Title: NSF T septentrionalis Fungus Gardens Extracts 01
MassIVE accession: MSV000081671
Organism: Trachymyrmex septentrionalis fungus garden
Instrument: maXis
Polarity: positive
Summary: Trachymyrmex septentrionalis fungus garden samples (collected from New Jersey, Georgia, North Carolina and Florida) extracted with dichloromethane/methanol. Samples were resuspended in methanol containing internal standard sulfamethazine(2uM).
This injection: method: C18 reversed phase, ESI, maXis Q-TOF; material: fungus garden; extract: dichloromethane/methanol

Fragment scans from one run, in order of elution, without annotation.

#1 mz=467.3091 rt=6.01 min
229.1308/100
298.1630/75
465.3419/74
467.3090/73
352.2867/37
230.1310/27
449.2970/27
184.1067/16
212.1022/16
299.1674/16
409.3532/15
211.1305/12
257.1598/9
396.3185/8
339.1919/8
280.1519/7
213.1039/7
223.1465/7

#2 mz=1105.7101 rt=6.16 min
290.1965/100
547.3577/70
272.1856/57
258.1686/54
529.3460/34
284.1854/25
559.3601/24
548.3637/23
541.3492/21
276.1802/19
240.1609/14
302.1971/13
230.1744/13
259.1723/11
254.1776/11
530.3564/10
560.3616/9
291.1984/9

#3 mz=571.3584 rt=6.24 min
294.1669/100
569.3419/75
298.1609/75
299.1628/23
270.1697/19
551.3209/13
252.1568/13
295.1670/13
224.1661/11
399.2103/10
280.1422/9
238.1807/8
266.1682/8
285.1924/8
179.1371/7
268.1870/7
229.1396/7
296.1805/7

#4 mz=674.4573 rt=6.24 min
240.1569/100
268.1920/96
254.1746/56
389.2639/40
371.2583/39
219.1325/39
628.4474/37
241.1597/34
286.2015/31
258.1646/28
325.2591/27
399.2866/26
557.3760/26
353.2777/25
674.4526/20
372.2498/18
326.2474/16
259.1743/15

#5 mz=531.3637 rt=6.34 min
214.1073/100
240.1613/41
232.1174/37
413.3470/34
196.0981/33
258.1703/21
493.2527/20
212.1636/14
351.1592/13
166.0872/11
511.2685/11
215.1101/10
230.1726/9
302.1242/8
414.3551/8
333.1481/8
410.2961/7
197.0996/7

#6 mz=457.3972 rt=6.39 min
457.3990/100
398.3242/64
396.3222/41
354.2997/36
380.3150/34
399.3268/17
425.3498/13
381.3201/10
353.3149/10
355.3035/8
397.3257/6
314.2751/5
247.2409/4
334.3053/4
219.1361/3
351.3322/3
282.2793/3
256.2578/3

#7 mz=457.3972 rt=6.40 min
457.3993/100
398.3279/51
380.3151/46
396.3239/33
354.3023/33
399.3289/15
353.3198/7
336.3240/7
381.3222/7
425.3477/7
434.3137/6
265.2500/4
355.2986/4
397.3198/4
256.2628/4
282.2706/4
439.3722/4
382.3214/3

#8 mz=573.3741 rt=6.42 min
254.1731/100
272.1849/98
284.1869/92
238.1815/60
266.1756/52
256.1909/31
285.1889/14
226.1807/14
257.1967/13
239.1848/13
179.1429/11
255.1812/11
270.1674/11
302.1977/11
286.2052/9
377.2307/8
208.1690/7
360.2381/7

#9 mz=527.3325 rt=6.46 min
240.1590/100
252.1600/79
226.1424/55
258.1702/51
266.1790/48
270.1716/47
224.1660/40
411.3293/25
524.4066/21
206.1507/17
212.1629/16
253.1651/16
284.1808/15
244.1586/14
238.1784/13
225.1648/12
216.1598/12
439.3623/9

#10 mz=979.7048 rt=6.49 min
439.3634/100
440.3672/31
411.3551/20
595.3542/5
412.3610/2
441.3710/2

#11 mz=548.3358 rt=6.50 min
256.2640/100
440.3185/16
239.2377/16
217.0275/15
202.0194/10
309.2624/10
298.2825/9
388.2865/9
257.2678/8
284.2362/8
423.2796/8
179.0379/7
220.0285/7
234.0531/7
308.2558/6
219.0457/6
310.1025/5
398.2774/5

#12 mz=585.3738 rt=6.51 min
284.1853/100
266.1748/49
238.1803/31
285.1885/16
256.1903/11
267.1772/8
302.1959/8
179.1433/7
242.1753/7
239.1849/5
567.3642/3
220.1687/2
389.2272/2

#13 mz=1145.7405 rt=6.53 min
573.3752/100
290.1965/86
555.3635/64
298.2025/58
284.1855/55
595.3572/45
316.2112/42
272.1860/34
574.3791/32
556.3663/23
299.2043/18
302.1974/18
539.3669/17
254.1747/13
541.3502/13
377.2276/12
238.1774/11
258.1723/11

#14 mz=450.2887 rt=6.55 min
326.2683/100
280.2640/25
327.2748/15
281.2711/8
252.2672/6
239.2376/5
308.2588/4
328.2758/4
394.3317/4
253.2829/3
189.1322/2
327.3153/2

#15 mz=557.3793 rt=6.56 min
214.1077/100
196.0968/52
232.1178/47
215.1098/12
166.0870/11
233.1203/7
197.1005/6
326.2677/2
167.0908/2

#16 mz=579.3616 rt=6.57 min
348.2512/100
254.0998/28
349.2531/23
364.2166/10
382.2276/9
579.3689/3
383.2292/3
255.1031/3

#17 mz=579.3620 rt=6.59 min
348.2520/100
254.0989/32
349.2551/18
382.2284/7
561.3482/6
579.3565/4
364.2147/4
255.1053/3
577.4210/3
269.1958/2
286.2021/2
350.2657/2
287.2083/2

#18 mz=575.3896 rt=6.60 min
272.1872/100
268.1903/71
286.2008/65
254.1735/58
244.1897/38
258.2065/32
348.2500/31
290.1959/28
254.1007/27
258.1723/25
238.1825/25
255.1786/22
561.3526/22
226.1830/22
304.2100/20
222.1828/15
266.1751/14
298.2066/13

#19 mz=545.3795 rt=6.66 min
214.1074/100
196.0973/47
232.1184/40
166.0862/10
215.1115/8
197.0998/6
233.1220/5
254.1735/3
167.0908/3
240.1590/3

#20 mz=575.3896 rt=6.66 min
254.1737/100
286.1998/97
272.1879/96
268.1898/80
258.1682/49
282.2076/45
300.2138/41
258.2054/40
273.1886/33
240.1965/31
230.1751/29
240.1599/27
244.1914/27
226.1813/21
318.2256/15
212.1648/15
287.2026/15
272.2209/13

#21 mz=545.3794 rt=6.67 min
214.1072/100
196.0972/48
232.1175/48
166.0866/10
215.1120/10
233.1205/6
197.1012/5
543.3124/4
456.2735/4
254.1729/3

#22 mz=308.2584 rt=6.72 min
280.1199/100
266.0945/87
298.1231/81
182.1909/78
289.2708/76
286.1769/67
287.2041/66
270.1572/65
294.1388/64
252.1217/62
194.1527/61
252.1920/57
302.1193/55
295.1360/51
224.0528/45
282.1469/45
306.1380/45
252.2720/43

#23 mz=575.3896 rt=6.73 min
282.2057/100
300.2167/76
254.1747/43
272.1855/40
268.1909/34
258.1696/30
240.1586/27
230.1747/23
212.1650/23
286.2015/22
240.1946/22
283.2087/19
301.2199/16
318.2270/15
258.2069/14
290.1975/9
255.1769/8
273.1886/7

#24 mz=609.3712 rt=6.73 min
609.3708/100
326.1928/36
324.1772/35
591.3591/25
522.3387/22
306.1673/15
308.1844/11
592.3623/8
325.1829/7
523.3402/6
327.1924/5
595.3253/4
547.3677/3
307.1694/3
455.2412/3
268.1944/2
524.3415/2
312.1514/2

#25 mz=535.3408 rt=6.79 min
256.2630/100
257.2659/22
298.2746/12
239.2362/11
179.0370/11
204.0304/9
398.2712/5
171.0737/5
371.2558/4
409.3030/4
441.2780/4
221.0584/4
297.1133/3
221.2278/3
206.0457/3
280.2668/3
262.0727/3
299.2742/3

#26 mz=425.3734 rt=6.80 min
410.3379/100
368.3159/94
425.3711/92
172.1082/40
367.3306/24
408.3453/20
175.1203/17
366.3005/15
411.3401/14
369.3190/11
261.2546/9
389.3516/8
409.3492/8
350.3158/7
279.2676/7
325.2766/7
256.2603/6
326.2763/6

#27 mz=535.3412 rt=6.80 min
256.2634/100
257.2668/25
179.0355/15
171.0756/13
298.2722/10
409.3035/6
388.2888/6
398.2739/6
204.0312/6
441.2793/5
255.1466/5
239.2375/5
533.4452/4
308.2560/4
312.2349/4
371.2540/4
262.0768/3
284.2358/3

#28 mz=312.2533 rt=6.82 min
198.2204/100
296.3320/56
268.2670/31
288.1495/27
192.1796/23
302.1347/23
310.3037/18
306.1419/17
228.2352/16
270.1353/16
254.1092/16
267.2247/15
310.1354/15
248.1331/15
240.1236/14
191.1721/14
193.0921/13
235.1779/12

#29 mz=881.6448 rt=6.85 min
425.3733/100
426.3753/28
427.3644/16
453.3823/4
454.3872/4
407.3660/3
428.3665/2

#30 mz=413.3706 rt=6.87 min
396.3203/100
354.3017/95
411.3348/47
352.2843/46
175.1176/33
355.3032/33
395.3422/22
351.3041/22
308.2990/21
353.3160/20
284.2917/19
394.3028/15
256.2614/15
350.3074/14
369.3577/12
255.1604/11
310.3073/11
237.2276/11
